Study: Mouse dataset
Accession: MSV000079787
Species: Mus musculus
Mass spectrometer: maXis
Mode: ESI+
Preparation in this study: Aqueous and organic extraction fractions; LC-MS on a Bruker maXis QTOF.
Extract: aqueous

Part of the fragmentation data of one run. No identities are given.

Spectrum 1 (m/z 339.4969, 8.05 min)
• 130.0313 | 30
• 130.9999 | 30
• 140.9142 | 33
• 141.1671 | 31
• 183.9251 | 36
• 186.2211 | 100
• 197.0445 | 34
• 200.2038 | 55
• 204.9351 | 71
• 210.8932 | 31
• 214.8218 | 39
• 218.9210 | 45
• 226.9209 | 32
• 229.1237 | 38
• 241.0694 | 40
• 270.8760 | 30
• 286.8940 | 33
• 313.2091 | 32

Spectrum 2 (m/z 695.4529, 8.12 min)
• 695.4521 | 100

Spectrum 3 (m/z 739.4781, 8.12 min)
• 120.0804 | 1
• 621.8008 | 1
• 739.4789 | 100

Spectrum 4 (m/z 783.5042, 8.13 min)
• 104.1077 | 1
• 129.1039 | 1
• 148.0423 | 1
• 159.1046 | 1
• 167.0847 | 1
• 187.1427 | 1
• 337.1633 | 1
• 339.1469 | 1
• 512.5325 | 1
• 563.9251 | 1
• 606.3107 | 1
• 620.4071 | 1
• 622.0336 | 1
• 626.3748 | 1
• 662.4432 | 1
• 667.4011 | 1
• 706.3542 | 1
• 783.5048 | 100

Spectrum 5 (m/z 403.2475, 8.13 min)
• 116.9710 | 9
• 117.9572 | 9
• 119.9528 | 10
• 133.0856 | 11
• 161.9630 | 9
• 183.0784 | 9
• 233.0696 | 7
• 238.1949 | 7
• 251.0787 | 8
• 301.1465 | 7
• 319.1554 | 12
• 323.2155 | 7
• 337.1702 | 8
• 395.9630 | 9
• 400.7448 | 8
• 401.2396 | 8
• 401.2825 | 9
• 403.2446 | 100

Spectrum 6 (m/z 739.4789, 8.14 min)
• 102.0568 | 1
• 129.0685 | 1
• 230.0856 | 1
• 239.1204 | 1
• 270.1460 | 1
• 342.7041 | 1
• 433.2433 | 1
• 435.7614 | 1
• 546.3510 | 1
• 581.4753 | 1
• 594.6265 | 1
• 609.3333 | 1
• 622.0383 | 1
• 639.7042 | 1
• 650.9886 | 1
• 697.9904 | 1
• 719.4313 | 1
• 739.4786 | 100

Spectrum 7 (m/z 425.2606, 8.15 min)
• 130.9998 | 7
• 133.0904 | 13
• 147.0319 | 6
• 280.8249 | 7
• 289.1670 | 6
• 295.1917 | 7
• 319.1583 | 7
• 324.3636 | 9
• 325.3631 | 9
• 331.2093 | 6
• 337.1780 | 7
• 350.8462 | 7
• 366.0832 | 7
• 422.7457 | 8
• 422.7716 | 8
• 423.2176 | 10
• 423.2662 | 15
• 425.2580 | 100

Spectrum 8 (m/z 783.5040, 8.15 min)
• 120.0816 | 2
• 129.0996 | 3
• 132.0795 | 3
• 136.0754 | 3
• 187.0665 | 2
• 219.7560 | 2
• 226.9537 | 2
• 266.1440 | 2
• 340.7138 | 2
• 355.6902 | 2
• 374.1762 | 2
• 498.7805 | 2
• 593.2972 | 2
• 605.8748 | 2
• 694.9808 | 2
• 695.4478 | 2
• 775.5804 | 2
• 783.5051 | 100

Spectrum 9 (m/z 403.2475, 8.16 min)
• 115.9616 | 40
• 117.9619 | 18
• 119.9548 | 26
• 134.9402 | 18
• 155.0167 | 19
• 156.0244 | 17
• 247.9278 | 42
• 250.9737 | 22
• 301.1413 | 26
• 306.9760 | 18
• 310.9335 | 19
• 331.9471 | 21
• 333.9484 | 23
• 341.2446 | 26
• 351.9564 | 26
• 393.9805 | 18
• 401.2827 | 25
• 403.2484 | 100

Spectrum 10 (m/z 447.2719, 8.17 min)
• 141.0866 | 9
• 149.0150 | 8
• 174.0818 | 12
• 222.0425 | 8
• 227.1157 | 9
• 260.8395 | 10
• 261.1353 | 15
• 301.8900 | 9
• 330.8964 | 9
• 344.4083 | 9
• 351.9654 | 9
• 380.8553 | 8
• 407.7599 | 11
• 423.2438 | 8
• 444.7694 | 16
• 445.2615 | 12
• 445.3096 | 14
• 447.2728 | 100

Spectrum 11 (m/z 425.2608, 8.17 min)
• 133.0845 | 16
• 162.9263 | 21
• 182.0405 | 18
• 208.9494 | 16
• 216.9183 | 19
• 220.9407 | 15
• 228.9308 | 15
• 232.8853 | 17
• 247.1138 | 15
• 295.2224 | 15
• 310.8950 | 17
• 313.2054 | 16
• 322.0076 | 17
• 323.1137 | 22
• 330.8529 | 15
• 331.1451 | 15
• 331.2125 | 22
• 425.2612 | 100

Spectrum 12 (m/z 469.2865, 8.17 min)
• 182.9950 | 13
• 207.0531 | 11
• 251.9489 | 11
• 301.3750 | 13
• 311.3513 | 13
• 317.1690 | 13
• 323.2302 | 12
• 341.1217 | 16
• 341.8756 | 13
• 359.3894 | 11
• 381.8424 | 13
• 410.3723 | 14
• 412.8434 | 11
• 431.1746 | 12
• 464.9029 | 11
• 466.2770 | 18
• 467.2839 | 13
• 469.2878 | 100

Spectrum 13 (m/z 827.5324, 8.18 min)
• 102.0568 | 10
• 120.0828 | 10
• 129.1017 | 16
• 136.0731 | 18
• 159.0911 | 22
• 187.0720 | 9
• 285.1571 | 9
• 326.1634 | 9
• 339.1470 | 10
• 371.1652 | 10
• 426.2216 | 9
• 531.8785 | 9
• 622.0211 | 10
• 661.8134 | 8
• 711.8819 | 8
• 714.8693 | 9
• 795.5775 | 8
• 827.5315 | 100

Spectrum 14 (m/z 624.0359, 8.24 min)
• 393.9688 | 3
• 415.9731 | 2
• 455.9859 | 3
• 475.9929 | 3
• 477.9883 | 6
• 540.0040 | 12
• 558.0137 | 5
• 622.0294 | 100
• 624.0277 | 4

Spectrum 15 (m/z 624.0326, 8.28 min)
• 393.9702 | 4
• 413.9766 | 2
• 415.9699 | 3
• 455.9854 | 3
• 475.9919 | 3
• 477.9891 | 6
• 540.0040 | 12
• 541.0067 | 3
• 558.0167 | 5
• 622.0286 | 100
• 624.0294 | 4

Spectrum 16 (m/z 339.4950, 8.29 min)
• 110.9797 | 31
• 136.9357 | 29
• 161.9792 | 26
• 163.1439 | 32
• 176.9372 | 31
• 177.0298 | 26
• 178.8936 | 30
• 184.2032 | 66
• 185.9168 | 30
• 186.2214 | 100
• 197.9085 | 28
• 200.2023 | 29
• 203.0795 | 26
• 235.9548 | 27
• 266.1374 | 30
• 277.9041 | 30
• 314.1210 | 38
• 330.1978 | 32

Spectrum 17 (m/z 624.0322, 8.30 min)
• 331.9548 | 2
• 393.9700 | 3
• 413.9774 | 2
• 415.9731 | 2
• 455.9846 | 3
• 475.9925 | 3
• 477.9879 | 5
• 540.0039 | 16
• 558.0165 | 5
• 622.0283 | 100
• 624.0331 | 3

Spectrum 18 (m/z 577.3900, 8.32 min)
• 111.1161 | 8
• 147.1211 | 8
• 155.1155 | 7
• 185.0955 | 7
• 215.0083 | 7
• 217.0885 | 7
• 221.0264 | 7
• 268.9500 | 7
• 277.2046 | 8
• 295.0374 | 9
• 303.1257 | 7
• 313.8953 | 9
• 332.8504 | 8
• 402.3405 | 9
• 441.6638 | 8
• 472.1830 | 7
• 537.1436 | 9
• 577.3867 | 100

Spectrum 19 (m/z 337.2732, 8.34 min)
• 132.0040 | 38
• 162.1338 | 39
• 171.1143 | 38
• 173.9243 | 37
• 176.9135 | 37
• 179.0774 | 44
• 186.2163 | 100
• 200.2003 | 63
• 203.0201 | 41
• 221.9180 | 41
• 230.1400 | 37
• 236.9281 | 37
• 246.9824 | 39
• 251.0841 | 43
• 257.1120 | 37
• 302.9630 | 39
• 317.1300 | 38
• 319.2281 | 42

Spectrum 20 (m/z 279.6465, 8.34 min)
• 104.1054 | 34
• 112.9908 | 20
• 118.9182 | 13
• 124.9997 | 73
• 128.9865 | 15
• 130.9976 | 17
• 136.9326 | 22
• 158.0370 | 16
• 162.9469 | 26
• 166.0590 | 28
• 180.9510 | 24
• 181.0265 | 25
• 184.0739 | 100
• 189.0386 | 15
• 192.9544 | 17
• 198.9686 | 13
• 240.0968 | 40
• 250.1043 | 16

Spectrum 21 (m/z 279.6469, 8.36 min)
• 97.9649 | 25
• 98.9830 | 34
• 104.1056 | 52
• 109.0988 | 29
• 112.9919 | 78
• 118.9203 | 31
• 124.9994 | 100
• 136.9319 | 43
• 139.0258 | 31
• 147.0464 | 23
• 162.9459 | 49
• 166.0597 | 51
• 180.9586 | 69
• 181.0251 | 48
• 181.9681 | 30
• 184.0717 | 88
• 199.9738 | 23
• 240.0999 | 77

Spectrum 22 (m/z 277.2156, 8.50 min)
• 104.1079 | 27
• 112.9908 | 28
• 118.9198 | 25
• 120.9324 | 12
• 125.0006 | 19
• 135.9220 | 18
• 136.9302 | 42
• 147.0446 | 12
• 154.9389 | 26
• 162.9467 | 44
• 163.0137 | 12
• 172.9515 | 13
• 180.9557 | 24
• 184.0730 | 100
• 185.0767 | 12
• 192.9532 | 26
• 210.9668 | 20
• 240.0986 | 15

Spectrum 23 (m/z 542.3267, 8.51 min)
• 104.1062 | 26
• 124.9973 | 10
• 146.9819 | 9
• 184.0723 | 93
• 258.1063 | 3
• 337.2708 | 8
• 343.1943 | 3
• 483.2447 | 63
• 484.2480 | 13
• 485.2577 | 4
• 497.2659 | 4
• 503.1746 | 3
• 526.3281 | 6
• 527.2576 | 3
• 539.3464 | 4
• 539.8333 | 5
• 540.3367 | 3
• 542.3331 | 100

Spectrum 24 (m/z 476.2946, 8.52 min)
• 120.9620 | 3
• 133.0869 | 6
• 137.1338 | 4
• 171.0674 | 3
• 177.1090 | 5
• 233.0729 | 6
• 278.1001 | 3
• 300.9365 | 3
• 306.2779 | 4
• 314.3681 | 3
• 319.2008 | 3
• 337.2748 | 10
• 433.2449 | 4
• 473.2044 | 3
• 473.2853 | 8
• 473.7828 | 8
• 474.2920 | 3
• 476.2936 | 100

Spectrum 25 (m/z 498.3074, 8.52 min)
• 124.9985 | 4
• 184.0732 | 100
• 185.0766 | 4
• 186.0831 | 2
• 313.2730 | 3
• 361.2656 | 2
• 495.8054 | 5
• 496.3381 | 3
• 498.3075 | 68

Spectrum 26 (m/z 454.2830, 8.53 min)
• 95.0861 | 4
• 133.0813 | 3
• 170.9581 | 3
• 177.1143 | 3
• 233.0706 | 4
• 257.2413 | 4
• 282.2803 | 5
• 313.2719 | 29
• 314.2741 | 13
• 423.0024 | 3
• 430.2605 | 3
• 447.2695 | 3
• 451.2782 | 4
• 451.7779 | 3
• 452.2646 | 6
• 452.2911 | 3
• 452.7719 | 4
• 454.2816 | 100

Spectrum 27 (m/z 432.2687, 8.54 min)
• 133.0851 | 3
• 139.0562 | 3
• 144.0741 | 3
• 145.0186 | 3
• 149.1364 | 3
• 163.0245 | 3
• 184.0721 | 4
• 189.0409 | 3
• 231.9095 | 3
• 240.1105 | 3
• 265.1060 | 3
• 322.1255 | 3
• 429.2588 | 12
• 429.7631 | 13
• 430.2656 | 4
• 430.4074 | 4
• 430.7558 | 3
• 432.2678 | 100

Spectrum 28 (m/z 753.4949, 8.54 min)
• 751.6447 | 1
• 753.4944 | 100

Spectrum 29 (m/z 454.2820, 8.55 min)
• 133.0896 | 3
• 161.0611 | 2
• 163.0283 | 2
• 207.0536 | 2
• 233.0708 | 2
• 251.0746 | 2
• 262.1204 | 2
• 277.0986 | 2
• 282.2778 | 2
• 313.2739 | 7
• 314.2782 | 5
• 331.2091 | 2
• 430.2676 | 2
• 451.2781 | 6
• 451.7747 | 5
• 452.2778 | 5
• 452.7755 | 2
• 454.2817 | 100

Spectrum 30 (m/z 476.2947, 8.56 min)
• 100.0203 | 2
• 133.0826 | 2
• 177.1076 | 2
• 231.1404 | 1
• 233.0681 | 2
• 240.1093 | 2
• 251.0779 | 3
• 259.1556 | 1
• 277.1005 | 3
• 315.1413 | 1
• 337.2717 | 6
• 433.2199 | 1
• 454.7800 | 1
• 473.2811 | 7
• 473.7861 | 6
• 474.2912 | 2
• 474.7875 | 2
• 476.2939 | 100

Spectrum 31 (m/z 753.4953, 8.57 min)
• 753.4949 | 100

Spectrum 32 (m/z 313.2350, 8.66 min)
• 93.0656 | 5
• 104.1049 | 8
• 105.1093 | 5
• 110.9756 | 7
• 119.0879 | 5
• 136.9300 | 10
• 158.9265 | 7
• 184.0742 | 8
• 186.2183 | 5
• 189.1274 | 6
• 192.9729 | 6
• 194.9187 | 5
• 207.0353 | 6
• 210.9760 | 9
• 239.2374 | 6
• 268.2994 | 8
• 277.1534 | 5
• 313.2327 | 100

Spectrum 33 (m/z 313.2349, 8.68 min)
• 104.1094 | 17
• 112.9911 | 33
• 116.9883 | 12
• 136.9300 | 18
• 139.0282 | 12
• 143.0032 | 12
• 149.0418 | 12
• 162.9447 | 32
• 163.0145 | 12
• 167.0437 | 12
• 180.9533 | 18
• 184.0719 | 41
• 198.9713 | 18
• 210.9671 | 17
• 240.9613 | 12
• 268.2522 | 12
• 286.1630 | 14
• 313.2341 | 100

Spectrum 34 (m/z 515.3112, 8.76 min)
• 104.1056 | 63
• 122.1039 | 6
• 146.9805 | 26
• 163.0246 | 9
• 176.9904 | 9
• 198.0852 | 6
• 203.0485 | 10
• 240.0987 | 8
• 313.2737 | 57
• 338.2682 | 6
• 364.6949 | 6
• 415.2270 | 15
• 444.2990 | 6
• 459.2440 | 100
• 460.2491 | 20
• 475.1635 | 7
• 478.3409 | 7
• 485.7654 | 6

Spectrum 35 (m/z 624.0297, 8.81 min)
• 393.9706 | 3
• 413.9768 | 2
• 455.9886 | 3
• 475.9908 | 4
• 477.9897 | 5
• 540.0059 | 14
• 541.0060 | 2
• 558.0156 | 4
• 622.0277 | 100
• 624.0308 | 2

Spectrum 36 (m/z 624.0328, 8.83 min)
• 393.9704 | 3
• 455.9861 | 3
• 475.9933 | 3
• 477.9874 | 7
• 540.0055 | 12
• 541.0074 | 2
• 558.0149 | 5
• 622.0283 | 100
• 624.0311 | 4

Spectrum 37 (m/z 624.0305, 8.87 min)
• 393.9688 | 3
• 413.9756 | 2
• 455.9862 | 3
• 475.9918 | 4
• 477.9878 | 6
• 540.0038 | 15
• 541.0048 | 2
• 558.0165 | 4
• 622.0280 | 100
• 624.0348 | 3

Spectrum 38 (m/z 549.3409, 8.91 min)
• 104.1050 | 3
• 123.1132 | 2
• 143.0675 | 2
• 174.9864 | 2
• 177.1155 | 2
• 184.0708 | 3
• 185.8464 | 2
• 192.9623 | 2
• 331.2187 | 2
• 384.0234 | 2
• 417.2507 | 2
• 441.2250 | 2
• 447.1602 | 2
• 546.3251 | 3
• 546.8363 | 3
• 547.3795 | 49
• 547.8328 | 2
• 549.3403 | 100

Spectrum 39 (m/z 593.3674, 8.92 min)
• 104.1037 | 6
• 166.0907 | 4
• 222.0752 | 4
• 238.0445 | 3
• 262.1333 | 4
• 277.0855 | 3
• 290.1764 | 4
• 335.1937 | 6
• 386.9305 | 4
• 436.7841 | 4
• 443.7368 | 4
• 448.3098 | 4
• 483.7699 | 4
• 496.2016 | 4
• 534.1807 | 4
• 590.3531 | 5
• 591.4084 | 86
• 593.3652 | 100

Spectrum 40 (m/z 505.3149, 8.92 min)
• 120.9652 | 3
• 133.0839 | 3
• 177.1103 | 4
• 187.1782 | 2
• 195.0014 | 5
• 271.1348 | 2
• 313.2665 | 4
• 339.2851 | 2
• 380.7194 | 2
• 459.2446 | 7
• 460.2542 | 4
• 465.1337 | 2
• 476.7090 | 2
• 483.3008 | 2
• 502.3068 | 8
• 502.8074 | 7
• 503.3525 | 33
• 505.3143 | 100

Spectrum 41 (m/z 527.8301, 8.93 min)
• 104.1084 | 4
• 133.0854 | 4
• 146.0970 | 2
• 155.0936 | 2
• 177.1098 | 5
• 184.0703 | 6
• 185.0744 | 3
• 186.0813 | 3
• 271.1250 | 2
• 277.0954 | 2
• 308.3841 | 3
• 339.2907 | 4
• 437.2000 | 2
• 469.2758 | 3
• 483.7918 | 4
• 506.5041 | 2
• 525.3362 | 4
• 527.8288 | 100

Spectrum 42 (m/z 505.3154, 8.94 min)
• 133.0857 | 3
• 146.0923 | 2
• 178.1147 | 1
• 181.1261 | 1
• 195.0041 | 3
• 236.9220 | 2
• 303.1328 | 1
• 314.2765 | 1
• 333.1900 | 4
• 352.0663 | 1
• 365.1665 | 1
• 415.2077 | 1
• 502.3072 | 6
• 502.4677 | 1
• 502.7074 | 1
• 502.8102 | 4
• 503.3541 | 26
• 505.3141 | 100

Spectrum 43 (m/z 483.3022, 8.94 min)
• 104.1052 | 2
• 133.0850 | 2
• 155.0115 | 3
• 184.0737 | 3
• 207.0523 | 2
• 247.0626 | 2
• 308.2956 | 2
• 309.3040 | 2
• 313.2731 | 15
• 314.2778 | 3
• 321.1328 | 2
• 339.2880 | 6
• 340.2884 | 3
• 377.2158 | 2
• 480.2954 | 6
• 480.7909 | 11
• 481.2982 | 3
• 483.3028 | 100

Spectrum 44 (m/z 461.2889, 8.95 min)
• 102.0657 | 4
• 124.0779 | 2
• 133.0889 | 6
• 144.0755 | 3
• 170.9998 | 4
• 196.0829 | 2
• 251.0824 | 2
• 282.1784 | 2
• 290.1392 | 2
• 292.8575 | 2
• 359.2110 | 2
• 392.7540 | 2
• 436.7691 | 2
• 458.2821 | 10
• 458.7779 | 10
• 459.3279 | 44
• 459.7765 | 5
• 461.2895 | 100

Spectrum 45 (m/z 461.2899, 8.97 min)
• 102.0731 | 2
• 123.0360 | 2
• 133.0839 | 3
• 144.0753 | 2
• 145.0187 | 2
• 146.0971 | 2
• 149.0404 | 2
• 233.0723 | 2
• 277.0980 | 2
• 321.1121 | 2
• 333.1805 | 2
• 422.2089 | 2
• 436.2654 | 3
• 458.2810 | 5
• 458.7820 | 10
• 459.2816 | 4
• 459.3289 | 29
• 461.2885 | 100

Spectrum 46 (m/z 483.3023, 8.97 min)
• 98.9847 | 2
• 104.1061 | 2
• 109.1040 | 2
• 133.0875 | 2
• 155.0085 | 3
• 189.0438 | 2
• 234.0697 | 2
• 251.0895 | 2
• 309.2876 | 2
• 313.2734 | 12
• 314.2719 | 2
• 328.6595 | 2
• 339.2907 | 4
• 340.2908 | 3
• 480.2912 | 6
• 480.7957 | 9
• 481.2948 | 2
• 483.3026 | 100

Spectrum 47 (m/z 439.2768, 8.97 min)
• 100.9882 | 2
• 102.0649 | 2
• 155.0992 | 2
• 177.1108 | 2
• 189.0411 | 2
• 219.1047 | 2
• 233.0564 | 2
• 234.0821 | 2
• 238.8929 | 2
• 266.2849 | 4
• 277.0985 | 2
• 373.1811 | 2
• 436.2713 | 2
• 436.7711 | 7
• 437.1866 | 4
• 437.2687 | 6
• 437.7679 | 5
• 439.2766 | 100

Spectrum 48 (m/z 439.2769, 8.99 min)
• 102.0669 | 3
• 133.0843 | 3
• 134.0977 | 2
• 161.0663 | 3
• 183.0840 | 2
• 199.0900 | 2
• 221.0799 | 2
• 251.0764 | 3
• 269.8354 | 2
• 304.6837 | 2
• 333.1787 | 2
• 414.7636 | 3
• 420.2360 | 2
• 436.2668 | 5
• 436.7709 | 7
• 437.2718 | 5
• 437.7641 | 3
• 439.2752 | 100

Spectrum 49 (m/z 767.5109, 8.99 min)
• 767.5116 | 100

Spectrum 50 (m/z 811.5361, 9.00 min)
• 811.4296 | 1
• 811.5366 | 100
• 811.6827 | 1

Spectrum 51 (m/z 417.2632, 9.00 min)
• 102.0690 | 6
• 133.0844 | 5
• 177.1184 | 3
• 189.0413 | 3
• 196.0206 | 3
• 233.0636 | 4
• 237.0691 | 4
• 273.1672 | 3
• 337.1965 | 4
• 340.0787 | 3
• 351.9693 | 3
• 393.2481 | 5
• 414.2630 | 6
• 414.7547 | 20
• 415.2589 | 12
• 415.3029 | 54
• 415.7607 | 3
• 417.2632 | 100

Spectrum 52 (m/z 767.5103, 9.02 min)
• 767.5107 | 100

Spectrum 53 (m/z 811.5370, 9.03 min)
• 159.0971 | 1
• 177.1095 | 1
• 723.4894 | 1
• 811.5364 | 100

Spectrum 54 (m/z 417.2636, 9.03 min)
• 123.1088 | 3
• 160.9804 | 4
• 233.0677 | 8
• 251.0829 | 6
• 262.8944 | 3
• 277.0958 | 3
• 307.3749 | 3
• 313.1989 | 5
• 323.8854 | 3
• 348.2158 | 3
• 350.0975 | 4
• 373.2272 | 3
• 396.7358 | 3
• 414.2583 | 9
• 414.7544 | 15
• 415.3015 | 100
• 415.7629 | 4
• 417.2643 | 100

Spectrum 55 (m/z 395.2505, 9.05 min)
• 125.0330 | 40
• 163.0475 | 46
• 166.9639 | 39
• 174.0766 | 73
• 205.0933 | 41
• 233.0690 | 70
• 251.0898 | 52
• 266.1181 | 42
• 267.9067 | 40
• 280.0717 | 44
• 282.9735 | 40
• 333.8753 | 39
• 348.2157 | 40
• 370.7348 | 68
• 392.2389 | 59
• 392.7398 | 78
• 393.2450 | 56
• 395.2488 | 100

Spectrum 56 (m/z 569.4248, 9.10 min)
• 97.1040 | 17
• 117.0873 | 21
• 133.0831 | 100
• 155.1797 | 26
• 163.0246 | 18
• 177.1107 | 74
• 184.0745 | 36
• 199.2046 | 36
• 243.2340 | 29
• 251.0863 | 18
• 260.1584 | 43
• 430.1628 | 14
• 467.2059 | 20
• 489.3033 | 18
• 503.3491 | 26
• 520.3243 | 22
• 521.3251 | 19
• 523.2289 | 17

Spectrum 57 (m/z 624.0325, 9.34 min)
• 331.9538 | 2
• 393.9716 | 4
• 413.9764 | 2
• 455.9878 | 2
• 475.9958 | 3
• 477.9892 | 5
• 540.0055 | 11
• 558.0134 | 4
• 622.0286 | 100
• 624.0324 | 3

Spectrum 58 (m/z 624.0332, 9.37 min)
• 393.9728 | 3
• 455.9880 | 3
• 475.9920 | 2
• 477.9891 | 4
• 540.0065 | 13
• 541.0049 | 2
• 558.0153 | 4
• 622.0284 | 100
• 624.0308 | 3

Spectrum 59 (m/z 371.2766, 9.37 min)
• 119.0010 | 15
• 120.9717 | 17
• 210.8936 | 15
• 213.9912 | 16
• 218.0983 | 15
• 221.9329 | 15
• 229.9126 | 22
• 243.9735 | 15
• 271.9269 | 27
• 287.9737 | 16
• 288.9810 | 15
• 292.9120 | 20
• 308.9914 | 17
• 310.0079 | 22
• 318.1197 | 15
• 341.2368 | 19
• 363.3281 | 18
• 371.2748 | 100

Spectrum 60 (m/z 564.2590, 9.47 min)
• 136.9302 | 17
• 192.9545 | 24
• 210.9705 | 21
• 378.1452 | 16
• 421.1930 | 15
• 459.2149 | 66
• 459.7144 | 13
• 468.2307 | 39
• 468.7345 | 16
• 477.2256 | 100
• 478.2313 | 29
• 495.2451 | 41
• 496.2498 | 15
• 530.7040 | 13
• 534.2523 | 28
• 539.7283 | 11
• 561.3984 | 25
• 562.3888 | 20

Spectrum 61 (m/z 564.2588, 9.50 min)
• 104.1091 | 14
• 136.9311 | 14
• 154.9364 | 14
• 192.9587 | 21
• 211.9621 | 22
• 228.9769 | 14
• 323.2301 | 13
• 326.0912 | 17
• 459.2141 | 46
• 468.2227 | 30
• 477.1651 | 12
• 477.2290 | 100
• 478.2329 | 19
• 495.2396 | 26
• 496.2354 | 13
• 534.2471 | 34
• 535.2479 | 18
• 561.4011 | 17

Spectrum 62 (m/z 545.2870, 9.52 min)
• 104.1061 | 28
• 136.9324 | 20
• 146.9809 | 25
• 184.0721 | 18
• 195.0012 | 25
• 207.9970 | 26
• 341.3045 | 57
• 342.3041 | 22
• 443.2533 | 24
• 459.2129 | 20
• 459.2389 | 23
• 461.2629 | 87
• 477.2259 | 34
• 487.2788 | 100
• 488.2763 | 27
• 489.2683 | 14
• 495.2418 | 19
• 534.2512 | 16

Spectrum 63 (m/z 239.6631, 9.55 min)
• 112.9551 | 26
• 135.0570 | 21
• 143.0716 | 59
• 150.0782 | 22
• 151.0891 | 78
• 156.0832 | 21
• 158.0870 | 21
• 162.9915 | 23
• 165.1047 | 22
• 167.0728 | 60
• 173.0695 | 39
• 181.0911 | 95
• 188.0969 | 21
• 189.1005 | 27
• 203.1124 | 21
• 204.1178 | 100
• 218.1347 | 90
• 224.1263 | 26

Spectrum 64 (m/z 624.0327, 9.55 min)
• 393.9675 | 3
• 415.9726 | 2
• 455.9849 | 3
• 475.9915 | 2
• 477.9884 | 6
• 540.0059 | 13
• 541.0045 | 2
• 558.0126 | 5
• 622.0278 | 100
• 624.0331 | 4

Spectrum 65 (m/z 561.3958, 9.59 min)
• 136.0592 | 12
• 149.0490 | 10
• 172.9572 | 11
• 192.9545 | 20
• 284.0089 | 10
• 344.8036 | 11
• 409.8242 | 11
• 435.7614 | 13
• 440.9700 | 12
• 446.3651 | 11
• 452.1356 | 12
• 458.7997 | 10
• 459.2127 | 23
• 471.2021 | 12
• 477.2281 | 38
• 489.1909 | 10
• 534.2472 | 13
• 561.3947 | 100

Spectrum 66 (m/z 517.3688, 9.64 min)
• 132.0933 | 11
• 149.0877 | 13
• 162.9178 | 10
• 186.0635 | 10
• 207.0696 | 11
• 222.0278 | 12
• 227.1457 | 9
• 227.1847 | 9
• 239.9397 | 11
• 311.0529 | 11
• 335.1821 | 9
• 341.1732 | 12
• 367.0740 | 10
• 420.8276 | 9
• 442.0154 | 12
• 443.9590 | 12
• 473.5291 | 9
• 517.3696 | 100

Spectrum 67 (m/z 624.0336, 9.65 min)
• 331.9526 | 3
• 393.9693 | 4
• 413.9771 | 2
• 415.9733 | 3
• 455.9874 | 4
• 475.9936 | 5
• 477.9883 | 6
• 540.0049 | 13
• 541.0111 | 3
• 558.0164 | 6
• 622.0283 | 100
• 624.0298 | 3

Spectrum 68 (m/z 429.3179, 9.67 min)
• 136.0522 | 10
• 233.0688 | 9
• 251.0273 | 9
• 286.9647 | 9
• 301.8555 | 9
• 303.1917 | 10
• 310.3092 | 9
• 313.2541 | 9
• 317.1726 | 15
• 330.0028 | 9
• 330.0534 | 9
• 337.1196 | 8
• 344.0391 | 10
• 353.0079 | 8
• 360.1898 | 9
• 376.0236 | 8
• 390.8394 | 9
• 429.3201 | 100

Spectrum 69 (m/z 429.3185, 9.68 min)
• 142.1263 | 8
• 148.0351 | 8
• 151.9912 | 9
• 169.0250 | 8
• 184.0751 | 8
• 186.9579 | 10
• 224.9733 | 8
• 243.2155 | 9
• 276.8901 | 9
• 280.9584 | 9
• 292.0815 | 8
• 294.9592 | 8
• 317.1745 | 15
• 318.1942 | 8
• 336.0535 | 8
• 357.8631 | 9
• 387.4632 | 8
• 429.3165 | 100

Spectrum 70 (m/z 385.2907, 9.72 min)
• 157.9665 | 9
• 184.9627 | 10
• 185.1281 | 9
• 190.9903 | 10
• 232.9503 | 12
• 262.1236 | 9
• 268.9893 | 9
• 269.9073 | 10
• 271.1282 | 10
• 273.1671 | 9
• 290.0035 | 9
• 313.9945 | 9
• 335.1894 | 13
• 341.1842 | 13
• 344.1868 | 9
• 349.1894 | 10
• 360.2501 | 9
• 385.2898 | 100

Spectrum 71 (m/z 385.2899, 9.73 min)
• 111.9653 | 13
• 153.0629 | 15
• 188.9193 | 37
• 208.1019 | 13
• 216.9593 | 14
• 231.9522 | 13
• 233.1234 | 14
• 262.9878 | 14
• 272.9138 | 17
• 283.8714 | 14
• 296.0847 | 16
• 321.0221 | 14
• 323.2215 | 14
• 327.2320 | 15
• 341.1695 | 19
• 344.1904 | 16
• 383.1775 | 15
• 385.2891 | 100

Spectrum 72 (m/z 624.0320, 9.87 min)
• 393.9718 | 3
• 455.9868 | 3
• 475.9904 | 4
• 477.9887 | 5
• 540.0059 | 12
• 558.0160 | 6
• 622.0289 | 100
• 624.0347 | 3

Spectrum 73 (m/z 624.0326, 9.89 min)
• 393.9704 | 4
• 413.9775 | 2
• 455.9865 | 3
• 475.9917 | 3
• 477.9881 | 6
• 540.0068 | 12
• 558.0180 | 4
• 622.0282 | 100
• 624.0358 | 2

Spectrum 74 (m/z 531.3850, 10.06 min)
• 96.0730 | 12
• 138.0325 | 11
• 173.0435 | 13
• 235.9885 | 11
• 242.0405 | 11
• 255.1590 | 11
• 271.8200 | 13
• 285.9944 | 11
• 311.8185 | 11
• 343.3159 | 12
• 434.0514 | 11
• 436.8629 | 13
• 441.9734 | 12
• 447.7493 | 10
• 462.4686 | 10
• 463.8906 | 11
• 482.7896 | 13
• 531.3846 | 100
